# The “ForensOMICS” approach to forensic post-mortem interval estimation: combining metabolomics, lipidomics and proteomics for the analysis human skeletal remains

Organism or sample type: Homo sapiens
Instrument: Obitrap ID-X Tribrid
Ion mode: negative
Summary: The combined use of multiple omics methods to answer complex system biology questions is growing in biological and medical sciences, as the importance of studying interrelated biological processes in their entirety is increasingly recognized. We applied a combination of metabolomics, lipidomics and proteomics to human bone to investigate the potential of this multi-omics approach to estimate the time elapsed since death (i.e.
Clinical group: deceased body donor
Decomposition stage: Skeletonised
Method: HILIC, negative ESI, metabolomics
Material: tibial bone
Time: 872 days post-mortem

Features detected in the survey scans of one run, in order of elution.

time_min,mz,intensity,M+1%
1.68,467.299,1.7e5,-
1.68,793.201,1.7e5,-
1.68,498.343,1.6e5,-
1.68,482.347,1.6e5,-
1.68,513.341,1.5e5,-
1.68,487.325,1.4e5,-
1.68,652.441,1.3e5,-
1.68,541.372,1.3e5,-
1.68,413.252,1.2e5,-
1.68,366.227,1.2e5,-
1.68,383.205,1.2e5,-
1.68,677.424,1.1e5,-
1.68,636.446,1.1e5,-
1.68,392.242,1.1e5,-
1.68,709.485,1.1e5,-
1.68,523.326,1.1e5,-
1.68,361.177,9.9e4,-
1.68,375.181,9.8e4,-
1.68,424.964,9.2e4,-
1.68,650.425,8.8e4,-
1.68,725.193,8.7e4,-
1.68,654.457,8.6e4,-
1.68,583.382,8.6e4,-
1.68,685.485,8.5e4,-
1.68,600.424,8.3e4,-
1.68,408.222,8.3e4,-
1.68,557.366,7.6e4,-
1.68,373.171,7.2e4,-
1.68,437.288,7.2e4,-
1.68,361.203,6.7e4,-
1.68,440.263,6.1e4,-
1.68,396.187,6.1e4,-
1.68,382.207,6.1e4,-
1.68,527.320,5.8e4,-
1.68,414.197,5.6e4,-
1.68,524.393,5.0e4,-
1.69,617.403,2.2e5,34
1.69,661.429,1.6e5,46
1.69,474.284,1.5e5,39
1.69,633.398,1.5e5,48
1.69,394.243,1.4e5,-
1.69,424.269,1.3e5,-
1.69,493.316,1.1e5,-
1.69,611.414,1.0e5,-
1.69,691.476,9.4e4,-
1.69,632.414,8.8e4,-
1.69,479.299,8.6e4,-
1.69,687.444,8.5e4,-
1.69,507.330,8.0e4,-
1.69,490.227,7.8e4,-
1.69,474.231,7.0e4,-
1.69,522.268,5.7e4,-
1.69,415.268,5.0e4,-
1.69,436.269,4.8e4,-
1.70,667.458,2.5e5,-
1.70,427.249,2.2e5,32
1.70,354.263,2.1e5,-
1.70,666.462,1.9e5,-
1.70,390.211,1.9e5,-
1.70,380.975,1.9e5,-
1.70,375.165,1.8e5,-
1.70,613.429,1.8e5,-
1.70,359.279,1.7e5,-
1.70,497.346,1.6e5,-
1.70,402.230,1.5e5,-
1.70,645.490,1.5e5,-
1.70,480.332,1.5e5,-
1.70,411.254,1.3e5,-
1.70,497.310,1.3e5,-
1.70,442.315,1.2e5,-
1.70,605.404,1.2e5,-
1.70,370.185,1.1e5,-
1.70,418.224,1.1e5,-
1.70,429.264,1.1e5,-
1.70,356.206,1.1e5,-
1.70,429.283,1.1e5,-
1.70,372.201,1.0e5,-
1.70,494.968,1.0e5,-
1.70,689.460,1.0e5,-
1.70,388.196,1.0e5,-
1.70,411.273,1.0e5,-
1.70,406.206,9.7e4,-
1.70,398.289,9.6e4,-
1.70,359.188,9.4e4,-
1.70,615.387,8.8e4,-
1.70,486.350,8.6e4,-
1.70,807.217,8.3e4,-
1.70,420.240,8.1e4,-
1.70,374.217,8.1e4,-
1.70,420.273,7.4e4,-
1.70,390.226,6.7e4,-
1.70,454.279,5.7e4,-
1.70,456.294,5.5e4,-
1.70,355.161,4.6e4,-
1.71,484.334,2.4e5,-
1.71,353.212,2.1e5,-
1.71,534.982,1.9e5,-
1.71,385.258,1.8e5,-
1.71,522.982,1.2e5,-
1.71,413.214,1.0e5,-
